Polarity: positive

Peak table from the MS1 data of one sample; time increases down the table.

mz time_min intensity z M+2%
575.541 17.26 2.6e1 - -
518.468 17.26 2.4e1 - -
682.634 17.26 2.2e1 - -
547.512 17.26 2.1e1 - -
102.090 17.26 2.1e1 - -
712.242 17.26 1.7e1 - -
622.632 17.27 7.3e1 - -
399.315 17.27 4.9e1 - -
690.687 17.27 3.3e1 - -
700.222 17.27 2.8e1 - -
702.701 17.27 2.7e1 - -
625.651 17.27 2.0e1 - -
539.526 17.27 2.0e1 - -
393.304 17.27 1.8e1 - -
663.474 17.28 6.6e1 - -
618.600 17.28 6.5e1 - -
565.556 17.28 3.7e1 - -
591.571 17.28 3.1e1 - -
498.511 17.28 2.4e1 - -
706.730 17.28 2.2e1 - -
853.474 17.28 2.0e1 - -
124.089 17.28 1.8e1 - -
494.466 17.28 1.8e1 - -
620.621 17.28 6.2e1 - -
401.294 17.28 4.1e1 - -
609.627 17.28 3.7e1 - -
217.112 17.28 3.3e1 - -
607.597 17.28 3.2e1 - -
645.621 17.28 2.7e1 - -
112.090 17.28 2.3e1 - -
737.560 17.28 1.6e1 - -
355.285 17.28 1.6e1 - -
482.481 17.28 1.6e1 - -
568.584 17.29 5.9e1 - -
609.615 17.29 4.1e1 - -
273.175 17.29 2.9e1 - -
687.214 17.29 2.2e1 - -
558.497 17.29 2.0e1 - -
749.550 17.29 1.7e1 - -
664.683 17.30 4.4e1 - -
691.509 17.30 3.6e1 - -
546.514 17.30 3.4e1 - -
623.641 17.30 3.1e1 - -
663.667 17.30 3.0e1 - -
541.550 17.30 1.9e1 - -
728.699 17.30 1.7e1 - -
592.576 17.31 6.2e1 - -
636.646 17.31 5.5e1 - -
487.375 17.31 3.8e1 - -
572.510 17.31 3.0e1 - -
512.531 17.31 2.5e1 - -
583.608 17.31 2.4e1 - -
421.331 17.31 2.3e1 - -
507.470 17.31 2.2e1 - -
452.416 17.31 2.0e1 - -
775.544 17.32 6.2e1 - -
566.565 17.32 6.1e1 - -
550.544 17.32 4.8e1 - -
548.526 17.32 4.5e1 - -
357.272 17.32 4.4e1 - -
539.537 17.32 3.8e1 - -
621.625 17.32 3.4e1 - -
635.639 17.32 3.1e1 - -
776.536 17.32 2.8e1 - -
226.958 17.32 2.4e1 - -
556.590 17.32 2.1e1 - -
555.568 17.32 2.0e1 - -
648.650 17.33 5.2e1 - -
602.570 17.33 5.0e1 - -
664.670 17.33 3.5e1 - -
670.638 17.33 2.5e1 - -
524.520 17.34 4.8e1 - -
522.507 17.34 4.2e1 - -
688.672 17.34 3.6e1 - -
569.586 17.34 3.2e1 - -
217.107 17.34 3.0e1 - -
661.653 17.34 2.8e1 - -
696.669 17.34 1.6e1 - -
630.603 17.34 4.5e1 - -
536.518 17.34 4.4e1 - -
534.503 17.34 3.8e1 - -
612.550 17.34 2.4e1 - -
542.565 17.34 2.1e1 - -
575.416 17.34 1.8e1 - -
486.263 17.34 1.8e1 - -
215.133 17.34 1.6e1 - -
596.610 17.35 5.9e1 - -
582.602 17.35 5.2e1 - -
443.337 17.35 4.6e1 - -
595.601 17.35 3.9e1 - -
664.473 17.35 2.2e1 - -
391.291 17.35 2.1e1 - -
585.526 17.35 2.0e1 - -
766.559 17.35 1.9e1 - -
698.642 17.35 1.9e1 - -
555.441 17.35 1.8e1 - -
716.719 17.35 1.6e1 - -
504.449 17.35 1.6e1 - -
604.586 17.36 6.6e1 - -
582.611 17.36 4.9e1 - -
614.553 17.36 4.6e1 - -
385.291 17.36 3.4e1 - -
591.572 17.36 3.4e1 - -
633.623 17.36 3.2e1 - -
496.493 17.36 3.0e1 - -
628.593 17.36 2.8e1 - -
670.626 17.36 2.8e1 - -
647.644 17.36 2.2e1 - -
653.682 17.36 1.7e1 - -
576.555 17.37 5.1e1 - -
672.631 17.37 3.4e1 - -
617.586 17.37 2.6e1 - -
558.512 17.37 2.0e1 - -
459.345 17.37 2.0e1 - -
564.558 17.38 5.4e1 - -
562.537 17.38 4.9e1 - -
574.538 17.38 3.8e1 - -
674.665 17.38 3.6e1 - -
657.617 17.38 2.2e1 - -
494.479 17.38 2.1e1 - -
102.093 17.38 1.8e1 - -
624.634 17.39 5.5e1 - -
540.552 17.39 3.8e1 - -
621.624 17.39 3.0e1 - -
535.514 17.39 2.5e1 - -
677.683 17.39 2.3e1 - -
533.483 17.39 2.3e1 - -
541.561 17.39 2.1e1 - -
699.636 17.39 1.9e1 - -
689.543 17.39 1.8e1 - -
525.518 17.39 1.8e1 - -
112.093 17.39 1.7e1 - -
608.616 17.39 7.2e1 - -
146.988 17.39 3.9e1 - -
690.703 17.39 2.8e1 - -
583.596 17.39 2.5e1 - -
765.538 17.39 2.4e1 - -
226.953 17.39 2.2e1 - -
304.987 17.39 1.7e1 - -
393.318 17.39 1.6e1 - -
562.542 17.40 4.2e1 - -
600.555 17.40 3.9e1 - -
672.647 17.40 3.5e1 - -
685.457 17.40 3.3e1 - -
684.640 17.40 2.6e1 - -
704.702 17.40 2.2e1 - -
777.582 17.40 2.1e1 - -
671.638 17.40 1.6e1 - -
939.619 17.41 3.3e1 - -
527.536 17.41 1.7e1 - -
497.489 17.41 1.6e1 - -
580.588 17.42 6.6e1 - -
636.652 17.42 5.9e1 - -
610.629 17.42 5.9e1 - -
650.663 17.42 5.5e1 - -
660.644 17.42 4.6e1 - -
685.447 17.42 2.9e1 - -
561.515 17.42 2.4e1 - -
484.484 17.42 2.1e1 - -
495.471 17.42 2.0e1 - -
665.685 17.42 1.9e1 - -
503.363 17.42 1.6e1 - -
764.538 17.43 4.2e1 - -
623.633 17.43 3.0e1 - -
570.606 17.43 2.2e1 - -
675.529 17.43 2.2e1 - -
484.405 17.43 2.0e1 - -
594.596 17.44 7.2e1 - -
526.541 17.44 4.1e1 - -
607.601 17.44 3.8e1 - -
326.349 17.44 2.8e1 - -
556.585 17.44 2.6e1 - -
523.508 17.44 2.1e1 - -
592.591 17.45 6.5e1 - -
708.517 17.45 4.9e1 - -
707.399 17.45 4.7e1 - -
588.549 17.45 4.4e1 - -
605.579 17.45 3.8e1 - -
581.588 17.45 3.7e1 - -
788.475 17.45 3.2e1 - -
551.530 17.45 3.1e1 - -
617.583 17.45 2.4e1 - -
690.551 17.45 1.9e1 - -
701.683 17.45 1.6e1 - -
480.442 17.45 1.6e1 - -
833.478 17.45 5.6e1 - -
660.655 17.45 3.5e1 - -
546.504 17.45 3.0e1 - -
520.486 17.45 3.0e1 - -
339.353 17.45 2.9e1 - -
507.455 17.45 2.5e1 - -
657.604 17.45 2.5e1 - -
371.284 17.45 2.4e1 - -
559.504 17.45 2.1e1 - -
665.694 17.45 2.0e1 - -
604.580 17.46 5.2e1 - -
787.451 17.46 4.1e1 - -
313.243 17.46 3.4e1 - -
429.323 17.46 3.4e1 - -
633.617 17.46 3.3e1 - -
